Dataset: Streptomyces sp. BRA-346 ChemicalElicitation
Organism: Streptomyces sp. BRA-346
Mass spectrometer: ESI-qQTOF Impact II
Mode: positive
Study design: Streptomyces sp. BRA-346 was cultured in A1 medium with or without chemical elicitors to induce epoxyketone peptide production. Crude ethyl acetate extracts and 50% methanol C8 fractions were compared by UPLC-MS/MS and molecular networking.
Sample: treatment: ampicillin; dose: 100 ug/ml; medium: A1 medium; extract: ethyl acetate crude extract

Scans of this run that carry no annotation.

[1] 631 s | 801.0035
252.2304	32
266.2450	6
280.2251	45
281.2292	5
294.2407	9
351.2625	16
395.2884	100
396.2915	18
409.3034	19
801.0021	17

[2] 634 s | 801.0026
252.2299	27
266.2455	20
280.2248	39
294.2408	39
351.2614	14
365.2778	11
395.2881	100
396.2927	13
409.3034	82
801.0001	13

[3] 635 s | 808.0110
266.2459	28
294.2411	44
295.2447	6
365.2780	16
409.3041	100
410.3075	18
423.3202	12
502.2966	5
799.5065	5
808.0104	17

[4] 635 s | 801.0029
70.0648	7
252.2303	12
266.2468	27
280.2260	15
294.2417	42
365.2787	13
395.2889	33
409.3039	100
410.3077	17
801.0038	11

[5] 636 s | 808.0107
266.2461	30
267.2495	4
294.2409	46
295.2444	7
365.2778	19
409.3039	100
410.3072	24
423.3194	8
502.2960	7
808.0096	19

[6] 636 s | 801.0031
70.0644	7
266.2458	33
294.2408	47
295.2436	5
365.2771	16
395.2879	8
409.3037	100
410.3065	19
423.3192	9
801.0030	13

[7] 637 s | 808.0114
266.2462	30
294.2410	43
295.2445	7
365.2779	19
409.3043	100
410.3071	24
423.3195	9
502.2958	7
799.0048	5
808.0101	21

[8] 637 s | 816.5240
266.2462	49
280.2623	17
294.2413	78
308.2572	27
365.2774	29
409.3034	100
410.3070	18
423.3185	60
808.0085	24
808.5102	21

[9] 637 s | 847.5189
266.2459	49
294.2410	98
295.2457	11
365.2780	30
409.3038	100
410.3071	20
799.0054	7
808.0110	45
808.5117	38
809.0135	17

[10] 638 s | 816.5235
266.2463	42
280.2618	21
294.2410	84
308.2574	37
365.2782	29
409.3035	100
410.3081	18
423.3203	79
808.0120	27
808.5112	28

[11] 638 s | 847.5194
266.2463	49
294.2411	99
295.2448	11
308.2566	12
365.2783	29
409.3038	100
410.3071	18
808.0119	51
808.5139	35
809.0143	20

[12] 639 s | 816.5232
266.2456	23
280.2625	27
294.2420	43
308.2569	46
379.2934	15
409.3044	54
423.3199	100
424.3235	20
808.0110	24
808.5122	23

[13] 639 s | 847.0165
266.2463	44
280.2611	19
294.2406	82
308.2560	34
365.2780	25
409.3037	100
410.3084	17
423.3190	35
808.0101	41
808.5112	38

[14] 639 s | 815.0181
70.0648	9
266.2463	14
280.2618	30
294.2415	25
308.2564	56
379.2941	18
409.3043	29
423.3201	100
424.3235	17
808.5126	10

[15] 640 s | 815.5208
70.0646	8
280.2615	29
294.2408	11
308.2566	53
379.2927	20
409.3052	15
423.3199	100
424.3235	18
808.0099	8
815.5200	8

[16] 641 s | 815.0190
70.0644	5
280.2621	33
281.2657	5
294.2413	5
308.2562	49
379.2932	17
409.3042	7
423.3197	100
424.3232	18
815.0169	9

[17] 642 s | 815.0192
70.0646	4
280.2615	34
308.2565	51
309.2592	7
379.2934	21
423.3197	100
424.3234	21
502.2952	6
806.0139	4
815.0179	17

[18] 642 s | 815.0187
280.2618	30
281.2657	4
308.2568	43
309.2598	6
379.2939	19
423.3199	100
424.3233	23
502.2954	6
806.5146	4
815.0189	17

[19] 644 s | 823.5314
70.0652	6
280.2622	40
308.2565	77
309.2591	9
379.2933	29
423.3201	100
424.3224	15
815.0181	25
815.5206	25
816.0201	9

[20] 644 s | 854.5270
280.2619	42
308.2565	86
309.2594	14
379.2936	31
423.3195	100
424.3233	17
806.0139	6
815.0186	49
815.5202	41
816.0226	20

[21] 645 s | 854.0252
280.2618	44
308.2566	80
309.2599	11
379.2930	30
423.3197	100
424.3228	15
815.0190	44
815.5196	43
816.0213	19
816.5238	6

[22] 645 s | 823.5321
70.0648	7
280.2612	45
308.2561	78
309.2592	6
379.2936	28
423.3188	100
424.3223	14
815.0179	30
815.5193	27
816.0222	12

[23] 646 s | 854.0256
280.2616	47
308.2563	86
309.2599	10
379.2930	33
423.3194	100
424.3228	17
806.5138	7
815.0178	44
815.5193	43
816.0211	18

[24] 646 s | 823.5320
70.0646	7
280.2614	47
308.2561	88
309.2589	9
379.2934	31
423.3190	100
424.3224	15
815.0189	33
815.5192	33
816.0222	15

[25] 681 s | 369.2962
86.0952	9
132.1019	10
369.2962	100

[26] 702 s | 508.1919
57.0696	3
83.0853	2
116.0522	32
172.1145	23
271.1242	2
303.0947	9
341.2056	100
342.2081	13
343.2058	4

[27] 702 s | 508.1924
57.0691	5
116.0525	36
172.1150	31
173.1179	2
303.0987	7
304.1029	2
341.1086	2
341.2058	100
342.2093	15
343.2041	3

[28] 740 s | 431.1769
401.1290	2
415.1453	30
416.1507	10
417.1498	2
429.3192	1
431.1769	100

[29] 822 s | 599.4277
599.4255	100
